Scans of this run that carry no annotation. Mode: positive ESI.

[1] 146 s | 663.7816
{"productMz": [193.7717,334.0081,391.7101,453.2716,494.8570,495.0679,496.0941,510.9910,551.2142,552.1960,553.1783,589.0848,607.0284,607.3156,608.3477,617.2325,625.7113,651.7105],
 "int": [7,6,6,8,6,19,26,6,100,32,5,6,14,45,70,9,10,9]}

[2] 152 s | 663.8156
{"productMz": [288.0546,304.0219,472.8653,490.5869,495.1085,496.0804,498.2406,547.0845,551.2675,552.1722,606.6467,607.2935,607.5629,608.4336,624.7186,626.8654,629.1780,643.8657],
 "int": [8,5,5,6,17,6,6,9,100,36,6,57,16,30,6,6,5,5]}

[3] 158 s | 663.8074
{"productMz": [438.9283,455.7734,495.0866,496.1549,544.3525,549.1778,550.5005,551.0865,551.2186,551.4034,552.1296,560.2718,598.9281,607.0038,607.3601,608.3917,608.9291,645.9905],
 "int": [6,6,65,11,9,7,9,84,25,13,12,15,6,10,100,50,10,6]}

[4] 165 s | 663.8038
{"productMz": [409.9277,438.9207,495.1606,496.0074,526.2439,547.4914,548.6029,551.2462,551.4014,551.7764,552.1807,564.8281,599.0847,600.1155,607.3044,608.0245,608.3457,611.3351],
 "int": [8,15,44,20,10,9,8,97,11,9,60,13,9,7,100,7,51,7]}

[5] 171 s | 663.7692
{"productMz": [333.8344,438.9444,470.5531,480.7444,495.1336,496.0572,551.2003,551.8387,552.2878,595.0841,602.0219,607.2582,607.4279,607.8071,608.3367,633.9592,637.7406,645.8668],
 "int": [5,15,10,6,23,18,100,5,27,6,5,54,10,5,13,5,10,6]}

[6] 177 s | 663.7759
{"productMz": [399.1296,452.9308,495.1172,496.0579,550.8029,551.2208,552.1432,552.4218,564.0259,604.1779,607.0374,607.3113,607.6678,608.2960,618.1793,626.0848,626.3184,651.3760],
 "int": [7,12,26,9,6,100,25,23,8,6,24,89,8,45,10,7,15,7]}

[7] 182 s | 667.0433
{"productMz": [236.9842,237.2182,335.9796,452.9001,455.7093,532.7477,552.5215,574.2722,587.1157,591.4277,592.8674,604.2092,604.8661,608.4280,609.2910,631.0627,646.8434,648.4629],
 "int": [100,8,13,16,8,7,7,12,10,7,8,12,12,13,25,11,7,12]}

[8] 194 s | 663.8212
{"productMz": [266.9904,334.9284,401.9287,495.0022,495.2141,496.1101,528.9281,551.2238,551.6511,552.1839,572.2716,586.0647,599.0540,607.3635,608.3186,625.9970,645.1155,647.3030],
 "int": [8,7,12,24,9,22,7,70,11,32,8,9,8,100,27,13,10,10]}

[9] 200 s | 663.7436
{"productMz": [471.5531,495.0292,495.2577,496.1860,538.0595,551.2089,552.1901,552.3931,564.8499,602.8037,607.3027,608.4110,616.0220,616.5591,618.0851,621.0529,625.1906,645.1412],
 "int": [5,17,6,12,13,65,18,5,4,9,100,32,4,4,6,5,4,9]}

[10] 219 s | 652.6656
{"productMz": [226.9835,244.0161,244.2625,245.0346,296.0843,381.0409,406.9286,409.0634,424.9914,439.3644,440.0479,441.0704,506.1504,507.9594,582.9324,589.9796,632.2702,633.0486],
 "int": [3,61,3,12,3,5,4,12,3,5,100,17,3,3,3,4,3,3]}

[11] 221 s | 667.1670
{"productMz": [236.9945,310.8968,370.9280,426.8968,452.7977,452.9832,476.7735,484.8032,510.7101,533.8974,549.8658,590.0842,603.0233,608.0550,619.9299,647.1157,648.0989,649.1479],
 "int": [100,18,16,14,19,14,23,15,13,13,25,27,24,34,15,36,17,32]}

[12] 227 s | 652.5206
{"productMz": [243.9639,296.0218,335.8032,337.9902,355.2092,359.8327,402.1801,419.0530,440.0980,470.0221,473.8655,523.2739,530.8348,576.7411,604.1343,605.0803,606.8660,633.2722],
 "int": [100,25,28,31,24,42,59,28,65,44,27,45,28,56,23,54,34,60]}

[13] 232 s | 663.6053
{"productMz": [226.1156,331.8655,363.7405,433.0550,495.0887,496.0432,537.8657,551.1720,552.1746,553.6494,559.3058,599.3682,607.2896,607.5222,608.1685,608.4057,618.0846,621.1339],
 "int": [6,8,8,7,52,25,10,84,34,22,10,8,100,14,28,13,5,11]}

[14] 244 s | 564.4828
{"productMz": [262.8703,293.9012,310.8658,372.0840,441.1468,473.9935,499.8657,512.0224,526.9485,527.1493,528.9958,535.1778,545.0934,545.4921,545.9263,547.2180,547.7452,548.2426],
 "int": [15,15,17,14,14,26,12,17,46,20,27,15,13,17,28,100,14,63]}

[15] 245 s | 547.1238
{"productMz": [218.8970,223.1175,236.9908,264.9350,322.8277,328.7728,415.6504,445.0252,478.9728,480.9906,492.9908,493.8342,499.0260,501.0264,527.0598,528.0822,528.4272,528.8838],
 "int": [33,51,29,40,51,28,50,23,24,32,23,24,27,48,100,42,25,69]}

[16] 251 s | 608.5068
{"productMz": [307.0552,370.9640,397.9560,420.9028,473.9906,475.1468,488.0311,488.3081,506.0218,527.6479,535.1249,552.2716,567.7123,581.4333,588.2050,590.8816,591.2402,592.1669],
 "int": [14,10,15,10,10,12,16,14,22,12,14,10,11,32,11,25,100,16]}

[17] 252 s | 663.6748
{"productMz": [354.9593,371.0450,384.9592,422.8611,424.0111,495.0738,495.2552,551.2130,552.2473,552.6195,607.3298,608.1396,608.3071,615.0536,643.0880,644.2247,645.2758,653.0232],
 "int": [9,9,9,11,10,32,18,94,57,12,100,17,8,8,14,10,11,10]}

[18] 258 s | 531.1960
{"productMz": [180.9840,205.0396,206.9116,218.9917,248.9925,264.9890,282.9797,373.0397,404.9562,444.9642,450.9462,456.9681,462.9495,485.0331,494.9443,511.0053,512.0529,513.0767],
 "int": [13,12,27,12,94,22,100,9,8,17,18,12,38,30,14,19,12,43]}

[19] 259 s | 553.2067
{"productMz": [260.9322,270.7719,286.9279,304.8838,326.1055,398.9593,416.8997,450.9334,466.8850,467.9690,484.9740,485.8700,486.0427,490.9741,491.9595,516.9907,532.1202,533.0837],
 "int": [3,3,3,7,7,4,3,14,22,5,100,17,10,4,5,5,3,4]}

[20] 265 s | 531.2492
{"productMz": [180.9009,206.9595,218.9656,230.9154,249.0029,264.9452,282.9693,283.9780,322.0812,416.9579,444.9285,448.9226,456.9980,462.9496,485.0818,495.0811,496.0562,513.0621],
 "int": [23,16,13,12,96,22,100,15,11,11,9,10,15,53,35,23,14,56]}

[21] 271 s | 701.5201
{"productMz": [310.9805,412.8469,419.0703,458.2323,511.9011,522.7407,588.3025,623.3033,653.8044,680.7903,681.8195,682.0182,682.8208,683.4230,683.8354,684.4562,684.9008,685.4593],
 "int": [4,2,2,5,3,4,3,2,4,7,100,11,23,5,40,3,4,3]}

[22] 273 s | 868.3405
{"productMz": [396.2560,436.9235,452.9468,453.9348,551.0774,704.3010,705.4381,720.4920,721.5303,722.3577,724.4163,848.1188,849.1821,850.5524,851.5201,851.8662,852.5295,866.5244],
 "int": [3,12,64,13,2,4,4,3,2,8,2,3,2,100,52,2,9,5]}

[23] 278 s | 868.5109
{"productMz": [436.9436,452.8784,625.5552,720.4548,721.3489,722.3842,723.2256,723.5347,804.2808,831.1943,831.6502,840.9008,850.5622,851.3207,851.5989,852.4464,852.8217,866.5433],
 "int": [22,16,15,95,37,41,16,17,29,33,14,17,100,24,23,22,14,71]}

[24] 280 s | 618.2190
{"productMz": [236.9612,312.0620,322.9295,350.8817,389.9822,454.0885,480.2020,481.0054,482.0357,487.9690,489.0341,518.9281,553.8345,572.0309,578.4906,597.9193,600.0440,601.1617],
 "int": [12,6,5,4,5,5,9,77,15,100,17,6,4,6,4,5,5,4]}

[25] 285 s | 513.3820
{"productMz": [181.0263,187.0455,204.8978,206.9618,228.9434,246.9617,248.9011,264.9586,382.8870,416.9222,428.8947,431.0664,449.0983,466.9163,474.9132,476.9450,495.0385,495.9518],
 "int": [19,24,18,22,17,38,63,89,14,14,17,19,15,19,16,26,100,32]}

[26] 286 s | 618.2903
{"productMz": [265.0511,296.9769,297.7538,297.9233,298.8675,314.9745,316.0030,356.9516,358.0292,421.0742,453.0803,459.9817,481.0212,481.9631,482.1311,488.0043,489.0587,600.0692],
 "int": [4,13,10,6,4,11,4,27,4,3,4,10,100,12,6,61,12,4]}

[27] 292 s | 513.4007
{"productMz": [180.8634,206.9255,231.1202,244.9608,248.0112,249.0038,264.9873,266.0969,294.9749,429.9014,445.0062,448.9492,451.0110,467.0493,476.9887,478.0288,495.0060,496.0564],
 "int": [13,22,9,10,19,45,92,10,11,12,9,8,8,18,7,8,49,100]}

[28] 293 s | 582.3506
{"productMz": [274.8076,296.9920,301.9910,323.8347,395.9601,434.8967,437.1469,477.9279,494.9663,495.9626,504.9280,511.8050,516.9647,525.9349,537.0680,549.0629,562.0922,562.9055],
 "int": [80,49,38,79,52,40,65,41,44,39,42,39,100,43,86,75,44,80]}

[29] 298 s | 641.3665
{"productMz": [328.9591,350.7776,435.9905,460.9975,485.9636,488.0112,488.9992,503.8477,504.1315,525.2007,602.8938,604.0464,621.1849,622.1731,622.6618,623.1440,623.6589,624.1591],
 "int": [2,4,3,6,14,14,7,4,3,3,3,4,12,5,3,100,3,29]}

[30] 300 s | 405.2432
{"productMz": [140.9896,203.0844,219.0061,228.9795,246.9655,247.8365,268.9925,298.9956,301.8547,322.9064,340.9100,366.9555,368.8558,369.0717,369.8585,381.7408,384.9105,386.9182],
 "int": [100,20,29,40,93,23,24,29,24,25,29,27,72,20,19,27,62,71]}

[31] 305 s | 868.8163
{"productMz": [378.1038,396.1147,412.1582,414.1888,416.0833,486.1191,704.3074,720.4960,721.4178,722.4200,723.4304,724.4301,733.2601,850.5369,851.5085,851.8089,852.4660,866.5200],
 "int": [7,4,5,11,4,5,4,7,6,48,17,35,3,100,53,4,16,35]}

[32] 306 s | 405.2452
{"productMz": [155.1469,216.8968,243.0527,247.1789,275.9316,295.8346,341.9281,348.1158,355.2693,358.9905,360.9593,366.9205,369.0389,378.1173,381.0530,384.9078,385.9529,386.8343],
 "int": [51,38,33,48,34,30,35,50,37,34,36,51,76,36,33,100,55,33]}

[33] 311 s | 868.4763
{"productMz": [378.1868,396.1661,397.1476,398.0879,464.9814,558.3889,704.4534,705.4799,706.4011,707.4990,720.4406,721.4495,722.4435,723.4860,848.4348,850.5344,851.5420,866.5073],
 "int": [3,23,9,4,2,1,32,19,9,2,24,18,14,3,2,53,27,100]}

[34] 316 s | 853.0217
{"productMz": [380.1763,381.2209,398.1810,399.1418,560.3190,561.2635,706.4484,707.3953,708.4228,709.4441,850.5729],
 "int": [3,2,22,6,4,2,100,46,8,2,2]}

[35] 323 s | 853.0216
{"productMz": [380.0958,398.1892,399.1865,436.9623,437.9495,438.9739,560.2898,706.4578,707.4212,708.1483,708.4637,850.5431],
 "int": [1,13,3,100,27,4,3,70,29,1,7,2]}

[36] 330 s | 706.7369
{"productMz": [260.9066,292.9724,298.8630,367.1310,380.1888,381.1315,398.1548,399.2164,436.9166,558.3272,560.3241,561.2802,562.2806,687.1474,688.1542,688.4451,689.3076,704.4255],
 "int": [4,5,5,4,7,4,26,4,7,5,100,21,4,6,4,7,8,10]}

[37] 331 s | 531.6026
{"productMz": [181.0392,205.0405,206.9716,218.9940,248.9948,249.9816,266.9923,282.9642,320.9664,457.0824,467.0103,471.0561,485.0730,486.0850,495.0366,511.0446,513.0492,514.0539],
 "int": [17,12,28,16,100,16,14,25,10,20,12,20,55,19,16,9,67,17]}

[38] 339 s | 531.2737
{"productMz": [180.9276,206.9679,219.0676,249.0174,282.9317,321.0339,418.8574,457.0504,458.0232,484.7216,485.0435,486.0185,495.0378,496.0337,496.9992,511.0782,513.0259,513.9751],
 "int": [20,29,21,76,17,12,12,31,14,12,46,32,100,43,17,18,61,43]}

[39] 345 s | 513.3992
{"productMz": [180.9229,206.9303,219.0177,228.9246,246.9420,248.9843,264.9873,435.0828,439.0420,453.0063,466.8125,467.0119,467.9281,477.0525,492.9744,494.0558,495.0345,496.0426],
 "int": [31,26,26,22,33,100,80,18,30,21,33,21,23,34,49,30,60,36]}

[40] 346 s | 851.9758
{"productMz": [398.1606,399.1662,436.9572,437.9619,504.0940,535.0791,537.0246,560.3293,704.4532,706.4204,707.4307,815.0125,819.1932,820.1914,821.3204,831.2284,832.2242,833.0259],
 "int": [22,4,70,13,5,11,3,7,4,100,47,3,5,3,4,5,4,3]}

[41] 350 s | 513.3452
{"productMz": [180.9836,206.9441,230.9770,246.9466,248.9425,249.9915,264.9364,266.0212,439.0615,440.0453,448.9702,452.9109,467.0336,467.7695,476.9882,477.9897,495.0174,496.0060],
 "int": [23,30,13,20,100,12,42,9,33,10,15,11,36,10,39,9,69,31]}

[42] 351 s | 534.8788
{"productMz": [204.9467,206.9917,246.9851,250.9661,264.9746,270.9854,282.9235,286.8871,450.9017,473.0843,486.9826,488.0419,497.0676,498.0100,498.9995,515.0599,516.0861,517.0515],
 "int": [14,11,16,21,16,32,78,17,14,11,16,14,13,100,20,41,11,17]}

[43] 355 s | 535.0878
{"productMz": [204.9710,206.8949,246.9855,250.9989,270.9381,282.8807,286.9185,407.8853,415.9122,425.3351,450.8386,497.0164,497.9911,499.0533,503.0712,515.0204,516.0056,516.9851],
 "int": [49,41,28,26,60,55,34,27,22,25,28,41,78,28,30,100,69,54]}

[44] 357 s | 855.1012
{"productMz": [398.1931,436.9667,437.9900,438.9487,440.0970,495.0446,497.0490,706.5042,707.4058,708.4557,709.4692,724.3715,725.1929,790.3031,835.0538,835.7000,852.5344,853.4675],
 "int": [3,40,15,100,2,3,3,14,9,4,2,2,2,2,3,2,79,19]}

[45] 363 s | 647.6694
{"productMz": [500.2535,501.1686,506.1507,557.2505,558.2477,575.2923,585.2434,601.3168,602.3303,603.3021,604.3079,605.2479,611.2383,619.3254,620.3055,629.3466,630.2970,631.1997],
 "int": [6,6,6,23,9,6,16,22,8,100,31,9,8,16,7,82,30,6]}

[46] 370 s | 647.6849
{"productMz": [500.1875,557.2938,558.2814,575.2873,583.3422,585.2925,586.2634,601.2997,602.3379,603.2679,604.2827,605.3040,611.2992,619.3392,620.3683,629.2997,630.3032,631.3351],
 "int": [8,21,10,7,5,14,4,17,6,100,28,5,10,15,6,78,24,6]}

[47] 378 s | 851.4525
{"productMz": [375.0251,377.0734,390.9892,392.0252,392.9822,398.1361,434.9845,436.0203,437.0275,437.9933,438.9911,706.4360,707.3849,707.5718,714.9605,813.5735,831.1782,833.4454],
 "int": [3,1,3,2,4,2,15,5,100,15,7,9,3,2,1,1,1,1]}

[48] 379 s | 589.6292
{"productMz": [181.0745,209.0110,210.0119,268.0337,293.2212,294.0091,294.9462,321.3376,322.0147,323.0681,365.0391,381.0708,393.0298,394.0388,476.0773,477.1646,571.2610,572.1783],
 "int": [11,19,5,14,2,10,2,7,100,12,3,16,64,7,3,2,4,2]}

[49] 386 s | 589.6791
{"productMz": [181.0465,182.0345,209.0583,210.0426,268.0192,269.0405,294.0084,321.2470,322.0442,323.0386,380.6855,381.0553,382.0137,393.0334,393.9914,476.0589,571.2215,572.3099],
 "int": [12,2,21,4,9,2,8,2,100,15,2,19,3,64,7,4,4,2]}

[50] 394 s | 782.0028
{"productMz": [362.9958,363.1887,364.0740,727.5752,745.5604,746.5560,747.5125,761.6407,762.5598,762.6978,763.5774,764.5445,765.5667,779.5192],
 "int": [9,2,2,1,14,7,2,16,8,1,100,45,11,2]}

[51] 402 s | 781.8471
{"productMz": [609.5005,679.5205,693.5408,694.3917,727.5527,745.5460,746.5144,747.5085,761.6296,762.5694,763.5512,764.5349,765.5428,779.4821],
 "int": [1,1,2,1,2,12,7,2,20,11,100,41,10,3]}

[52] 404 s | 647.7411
{"productMz": [421.0606,500.1459,557.2456,558.2438,575.3162,585.2293,601.2520,602.2676,603.2723,604.2650,611.1711,619.3037,627.3624,627.6329,628.4210,629.2985,630.3003,631.3218],
 "int": [9,7,36,12,6,29,16,9,100,35,8,13,14,10,9,96,27,28]}

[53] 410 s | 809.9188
{"productMz": [755.5491,773.5986,774.6335,775.6437,789.6295,790.6769,791.6269,792.5720,793.5912,807.6246],
 "int": [1,12,8,2,8,5,100,47,11,6]}

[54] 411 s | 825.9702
{"productMz": [355.1097,431.1068,436.9787,475.9286,555.2097,729.5219,777.4927,789.5752,790.5762,791.6263,795.6638,805.6359,806.5198,806.7908,807.5860,808.5792,809.5706,823.4839],
 "int": [2,2,2,2,2,2,2,14,9,2,5,12,8,1,100,48,11,2]}

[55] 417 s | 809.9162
{"productMz": [651.4859,756.5929,763.5759,764.5678,765.5363,773.5858,774.6150,775.6046,779.6572,789.5975,790.6225,791.6174,792.5760,793.5928,806.6009,807.6208],
 "int": [1,1,3,1,1,15,6,2,2,17,8,100,36,11,1,7]}

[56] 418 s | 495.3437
{"productMz": [230.9748,254.9896,280.9893,299.0130,349.0289,364.9810,366.9548,382.9646,408.9240,409.9417,426.9160,427.9296,434.9751,449.0316,450.0183,459.0132,477.0312,477.9973],
 "int": [10,10,11,17,17,11,10,11,37,13,19,10,11,39,11,21,100,22]}

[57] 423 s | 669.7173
{"productMz": [212.9988,271.1283,285.0940,381.1870,411.2541,425.2027,469.2372,533.3621,534.3565,551.4030,597.4135,615.4479,616.4493,633.4408,634.4606,650.9449,651.3953,652.4422],
 "int": [4,4,4,6,5,5,4,30,5,32,10,35,7,100,14,4,46,25]}

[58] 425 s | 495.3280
{"productMz": [230.9393,233.0324,299.0615,348.9725,364.9769,366.9856,382.9885,400.9523,408.8942,420.9415,426.9349,432.9987,435.0168,449.0300,449.9814,458.9810,477.0096,478.0087],
 "int": [8,15,9,11,9,10,7,10,19,11,18,9,13,100,34,18,95,27]}

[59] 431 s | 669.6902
{"productMz": [533.4354,547.3705,549.3674,551.0062,551.3270,595.3783,597.3768,613.4954,614.4048,615.4277,631.4421,632.3945,633.4329,649.2000,649.4838,650.4780,651.2405,651.4637],
 "int": [31,10,12,12,22,12,16,12,13,58,58,16,100,49,47,35,45,40]}

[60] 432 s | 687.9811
{"productMz": [533.3622,551.3113,615.4764,631.2220,631.4949,633.4360,649.4249,650.9349,651.4749,667.1835,667.4815,668.2726,668.4952,669.2358,669.4943,670.0704,670.4236,685.4395],
 "int": [26,38,41,18,12,100,50,15,94,21,63,23,14,58,19,15,14,28]}

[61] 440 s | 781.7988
{"productMz": [531.0762,691.4644,709.4910,719.4271,720.4593,724.5811,743.5666,745.5253,746.5954,760.6628,761.5881,762.5907,763.5464,764.5305,765.5889,776.5914,778.5977,779.5646],
 "int": [2,4,2,2,2,2,6,14,7,3,42,17,100,34,4,2,2,13]}

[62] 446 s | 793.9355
{"productMz": [609.4275,621.4442,637.4080,755.6052,756.5646,757.5936,761.6912,771.6639,772.7167,773.6640,774.6373,775.6035,776.5876,777.6229,787.6097,789.5897,790.5919,791.5486],
 "int": [6,4,6,10,4,9,7,5,10,100,57,65,24,9,4,48,25,25]}

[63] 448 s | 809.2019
{"productMz": [441.1728,483.1760,539.2766,540.2720,607.3743,608.4968,763.5504,771.6121,773.5784,777.5224,778.5973,779.5579,788.6170,789.6083,790.5635,791.5562,792.5756,807.5632],
 "int": [3,2,31,8,6,2,3,4,3,11,4,2,3,100,58,36,7,3]}

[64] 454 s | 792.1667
{"productMz": [269.0566,355.1332,397.1350,441.2259,469.2025,734.3853,739.5944,755.5876,756.6424,757.6374,758.6353,761.6400,771.5948,772.7189,773.6640,774.6780,775.6154,776.5587],
 "int": [2,2,3,1,2,1,2,3,1,19,8,1,3,1,21,8,100,32]}

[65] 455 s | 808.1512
{"productMz": [618.3351,636.2632,678.4237,730.4683,748.4875,761.5540,763.5792,764.5838,771.4950,772.5671,773.5729,777.5619,778.5757,787.5897,788.5167,789.5593,790.5807,791.5804],
 "int": [14,10,14,10,17,8,65,22,9,10,10,15,10,14,18,100,38,65]}

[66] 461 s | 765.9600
{"productMz": [677.5894,711.6211,712.7057,729.5822,730.5543,731.5833,747.5909,748.5675,749.5773],
 "int": [5,1,1,10,6,1,100,42,13]}

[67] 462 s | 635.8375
{"productMz": [241.0418,243.0509,271.1370,317.0995,325.9909,333.1324,357.1444,413.0230,441.1577,474.2448,506.2535,521.0803,549.3663,550.2736,599.4980,600.4851,617.4693,618.3973],
 "int": [7,7,8,5,5,4,8,6,6,5,5,5,15,10,29,14,100,38]}

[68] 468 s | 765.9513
{"productMz": [397.1107,469.1826,675.5020,677.5344,678.5611,711.5904,727.5824,728.5067,729.5928,730.6025,731.5266,745.6845,746.6229,747.5715,748.5610,749.5726,763.5530],
 "int": [1,1,1,5,2,1,2,1,11,5,1,38,19,100,41,9,21]}

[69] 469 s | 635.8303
{"productMz": [203.1198,243.0941,245.1063,271.0504,353.0854,383.1143,397.2142,421.1944,469.2167,549.2765,549.4891,597.4502,599.4323,600.4965,615.3909,616.4067,617.4497,618.4631],
 "int": [9,7,6,6,6,6,6,6,5,6,8,14,30,14,54,20,100,49]}

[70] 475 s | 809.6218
{"productMz": [489.1842,745.5357,747.5674,763.5991,764.5510,765.5834,771.5525,772.5031,773.6192,777.5632,788.6246,789.6115,790.5833,791.6104,792.6140,803.4387,805.5619,807.5867],
 "int": [3,6,6,59,24,5,5,4,5,6,5,100,62,37,12,3,3,82]}

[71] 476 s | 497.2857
{"productMz": [180.9555,202.9671,206.9315,232.9624,248.9829,249.9854,286.9860,366.9930,408.9742,422.9900,433.0118,436.9937,451.0371,451.9478,461.0961,477.0306,479.0139,479.9698],
 "int": [16,7,13,8,100,18,6,6,6,8,6,8,16,7,7,6,54,13]}

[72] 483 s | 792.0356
{"productMz": [399.0846,510.2389,511.1697,565.9596,607.4271,705.4769,755.2996,755.5278,755.6777,756.5639,757.6281,761.6428,771.4834,772.4583,773.5948,774.5862,775.6345,789.5629],
 "int": [1,2,2,1,2,3,2,6,4,3,2,2,3,3,100,35,10,4]}

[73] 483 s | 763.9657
{"productMz": [595.3694,675.5023,726.3124,727.5533,728.5373,729.5930,743.6390,744.4033,745.5571,746.5260,747.5135],
 "int": [1,2,1,10,5,3,1,2,100,45,18]}

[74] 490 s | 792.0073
{"productMz": [442.9961,637.2688,692.4140,731.5743,743.4985,744.6280,745.5397,755.5774,761.6241,762.5947,763.6235,771.4338,771.6673,772.4919,773.6035,774.5818,775.5873,789.5885],
 "int": [7,5,5,3,5,4,4,9,80,54,13,5,4,5,100,36,15,7]}

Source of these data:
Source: Fungi
Acquired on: amaZon X
Preparation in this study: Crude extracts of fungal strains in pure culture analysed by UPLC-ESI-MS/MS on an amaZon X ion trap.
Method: UPLC-ESI-MS/MS, amaZon X
Material: crude extract of pure fungal culture
Setting: root endosphere isolate
Study: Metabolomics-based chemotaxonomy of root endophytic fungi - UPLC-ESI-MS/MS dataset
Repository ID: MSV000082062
